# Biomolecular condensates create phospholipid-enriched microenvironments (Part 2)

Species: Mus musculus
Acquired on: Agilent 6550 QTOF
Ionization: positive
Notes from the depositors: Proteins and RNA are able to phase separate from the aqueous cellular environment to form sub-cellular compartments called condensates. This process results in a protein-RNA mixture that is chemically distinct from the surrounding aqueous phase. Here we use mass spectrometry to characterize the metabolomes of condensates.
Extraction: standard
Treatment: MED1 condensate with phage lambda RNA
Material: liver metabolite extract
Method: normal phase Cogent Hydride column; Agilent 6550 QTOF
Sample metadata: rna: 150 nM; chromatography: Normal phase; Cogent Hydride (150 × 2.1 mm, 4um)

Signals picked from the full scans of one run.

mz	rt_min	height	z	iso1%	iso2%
133.1	18.37	1.0e5	-	-	-
147.1	18.41	1.3e5	-	-	-
309.1	18.49	8.0e4	-	-	-
367.1	19.13	1.9e5	-	-	-
337.1	19.32	6.8e4	-	-	-
160.1	19.35	5.3e5	1	10	-
330.1	19.35	1.5e5	-	-	-
314.1	19.38	2.5e5	-	-	-
329.1	19.43	1.3e6	-	-	-
317.1	19.48	1.8e5	-	-	-
315.1	19.56	9.5e6	1	10	-
184.1	19.68	1.6e5	-	-	-
317.1	20.80	8.2e4	-	-	-
293.1	20.97	1.3e7	1	12	2
160.1	21.07	1.5e5	-	-	-
317.1	21.09	6.8e4	-	-	-
317.1	21.14	6.3e4	-	-	-
132.1	21.22	5.5e4	-	-	-
309.1	21.27	8.4e4	-	-	-
307.1	21.81	3.9e6	-	-	-
353.2	22.01	4.8e4	-	-	-
351.2	22.11	1.8e6	1	15	-
59.1	22.33	3.0e5	1	3	-
307.1	23.05	4.6e6	-	-	-
314.0	23.20	2.5e5	-	-	-
318.9	23.29	3.9e4	1	19	-
313.0	23.34	6.5e4	-	-	-
315.0	23.43	4.6e4	-	-	-
328.0	23.45	7.3e4	-	-	-
366.2	23.48	8.3e4	1	19	-
358.0	23.48	5.0e4	-	-	-
365.2	23.65	5.0e5	-	-	-
350.2	23.73	6.1e4	-	-	-
236.0	23.75	5.1e4	-	-	-
307.1	24.10	8.4e6	1	12	2
292.1	24.10	1.1e6	-	-	-
235.1	24.10	3.0e5	-	-	-
174.1	24.33	5.1e4	-	-	-
294.1	24.59	1.0e6	-	-	-
293.1	25.27	1.1e7	1	11	-
295.1	25.32	2.2e5	-	-	-
330.1	25.85	5.9e4	-	-	-
329.1	25.93	4.4e5	-	-	-
317.1	25.93	4.9e4	-	-	-
317.1	26.02	5.0e4	-	-	-
314.1	26.07	8.9e4	-	-	-
315.1	26.15	2.3e6	1	11	-
317.1	26.20	4.9e4	-	-	-
317.1	26.33	4.6e4	-	-	-
171.1	26.48	6.8e4	1	8	-
170.1	26.58	2.0e6	1	9	1
198.2	26.58	4.3e4	-	-	-
208.1	26.59	2.8e5	1	9	8
111.1	26.59	1.1e5	1	6	11
156.1	26.59	7.1e4	1	9	7
184.1	26.59	6.9e4	1	14	-
156.0	26.59	6.5e4	1	10	8
147.1	26.59	5.3e4	-	-	-
322.1	26.59	5.2e4	-	-	-
284.1	26.59	4.5e4	1	10	-
104.1	26.61	3.0e6	1	5	-
136.9	26.61	8.8e5	1	0	14
332.9	26.61	6.1e5	1	7	-
234.9	26.61	5.6e5	1	18	24
134.1	26.61	3.1e5	-	-	-
39.0	26.61	2.5e5	-	-	-
334.9	26.61	1.9e5	-	-	-
528.8	26.61	1.8e5	-	-	-
369.0	26.61	1.6e5	1	10	16
626.8	26.61	1.5e5	-	-	-
430.9	26.61	1.1e5	-	-	-
407.0	26.61	8.9e4	1	12	22
530.8	26.61	8.1e4	-	-	-
628.8	26.61	7.5e4	-	-	-
178.1	26.61	6.7e4	1	17	-
265.1	26.61	6.0e4	1	25	7
444.9	26.61	5.4e4	1	10	-
482.9	26.61	4.2e4	1	15	-
432.9	26.61	4.1e4	-	-	-
156.1	26.63	7.4e4	1	9	7
115.1	26.63	5.4e4	-	-	-
102.1	26.63	4.7e4	-	-	-
148.1	26.64	8.6e4	-	-	-
157.2	26.64	6.0e4	-	-	-
184.1	26.66	4.6e4	-	-	-
176.1	26.71	4.0e4	1	14	-
117.1	26.73	5.3e4	-	-	-
59.1	26.76	2.7e5	1	3	-
351.2	26.79	4.0e5	1	15	3
365.2	26.79	2.1e5	1	17	3
330.1	26.81	1.3e5	-	-	-
661.1	26.81	7.1e4	-	-	-
345.1	26.83	6.2e5	1	13	9
331.1	26.84	2.2e6	1	11	8
330.1	27.02	6.1e4	-	-	-
645.1	27.04	4.0e4	-	-	-
330.1	28.55	5.2e4	-	-	-
